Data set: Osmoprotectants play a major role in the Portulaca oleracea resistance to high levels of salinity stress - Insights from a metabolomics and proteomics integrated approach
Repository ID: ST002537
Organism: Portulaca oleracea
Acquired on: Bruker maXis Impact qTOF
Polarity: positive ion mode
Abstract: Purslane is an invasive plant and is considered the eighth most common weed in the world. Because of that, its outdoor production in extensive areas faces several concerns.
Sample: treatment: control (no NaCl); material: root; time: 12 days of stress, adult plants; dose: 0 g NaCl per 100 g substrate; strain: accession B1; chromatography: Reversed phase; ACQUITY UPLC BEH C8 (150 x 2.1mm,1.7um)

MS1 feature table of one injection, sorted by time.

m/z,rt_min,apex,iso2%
754.5,2.61,8.7e2,-
984.2,2.61,8.3e2,-
371.3,2.62,2.4e3,-
437.3,2.62,9.5e2,-
354.3,2.62,8.8e2,-
758.9,2.62,8.3e2,-
301.1,2.63,1.8e3,-
406.3,2.63,1.2e3,-
362.9,2.63,1.1e3,-
923.0,2.64,1.6e3,-
958.6,2.65,2.4e3,-
327.2,2.66,1.6e3,-
599.4,2.67,2.0e3,-
285.3,2.67,1.7e3,-
397.4,2.67,1.3e3,-
664.5,2.67,1.0e3,-
362.9,2.67,1.0e3,-
371.3,2.69,2.2e3,-
1159.8,2.69,1.8e3,-
1171.8,2.69,1.7e3,-
295.3,2.69,1.0e3,-
839.1,2.70,9.7e2,-
733.4,2.70,8.8e2,-
665.4,2.70,8.3e2,-
575.5,2.71,1.9e3,-
1147.8,2.71,1.0e3,-
372.3,2.71,9.8e2,-
315.2,2.71,9.8e2,-
696.5,2.72,1.4e3,-
987.7,2.72,9.4e2,-
738.5,2.72,2.0e3,-
367.4,2.72,1.6e3,-
773.5,2.72,1.1e3,-
549.4,2.72,9.8e2,-
341.3,2.72,9.0e2,-
486.3,2.72,8.7e2,-
341.4,2.73,1.5e3,-
362.9,2.73,1.4e3,-
362.3,2.73,1.1e3,-
768.6,2.73,9.9e2,-
295.3,2.73,9.0e2,-
1148.8,2.73,8.9e2,-
751.5,2.73,8.3e2,-
378.9,2.73,8.2e2,-
717.4,2.74,1.6e3,-
575.5,2.75,2.4e3,-
673.5,2.75,2.0e3,-
285.3,2.75,1.5e3,-
349.3,2.75,9.7e2,-
453.3,2.75,9.1e2,-
415.3,2.76,1.4e3,-
453.3,2.76,9.4e2,-
437.4,2.77,9.7e2,-
723.5,2.77,9.6e2,-
421.4,2.77,8.8e2,-
449.3,2.77,1.6e3,-
438.4,2.77,1.4e3,-
595.4,2.77,1.3e3,-
388.3,2.77,1.3e3,-
611.4,2.77,1.2e3,-
590.4,2.77,1.1e3,-
896.6,2.77,9.2e2,-
960.0,2.77,8.1e2,-
388.4,2.78,2.0e3,-
583.4,2.78,1.6e3,-
404.3,2.78,1.1e3,-
299.9,2.78,8.6e2,-
465.3,2.79,1.9e3,-
1215.7,2.79,1.8e3,-
399.4,2.80,2.4e3,-
1196.8,2.80,1.9e3,-
522.6,2.80,1.1e3,-
307.2,2.81,2.4e3,-
371.3,2.81,2.3e3,-
611.4,2.81,1.5e3,-
312.3,2.81,1.1e3,-
742.5,2.81,1.1e3,-
578.4,2.81,1.0e3,-
471.8,2.81,9.3e2,-
802.5,2.81,8.6e2,-
816.9,2.81,8.5e2,-
285.0,2.82,1.9e3,-
444.4,2.82,1.3e3,-
327.2,2.82,2.0e3,-
716.5,2.82,1.7e3,-
397.4,2.82,1.5e3,-
627.4,2.82,1.3e3,-
415.4,2.82,1.0e3,-
362.9,2.82,9.2e2,-
461.4,2.82,8.5e2,-
809.6,2.82,8.4e2,-
700.5,2.82,8.3e2,-
286.1,2.82,8.2e2,-
704.5,2.83,1.5e3,-
523.8,2.84,1.1e3,-
295.3,2.84,1.0e3,-
362.9,2.84,9.2e2,-
751.5,2.84,8.3e2,-
984.2,2.85,9.6e2,-
722.5,2.86,9.4e2,-
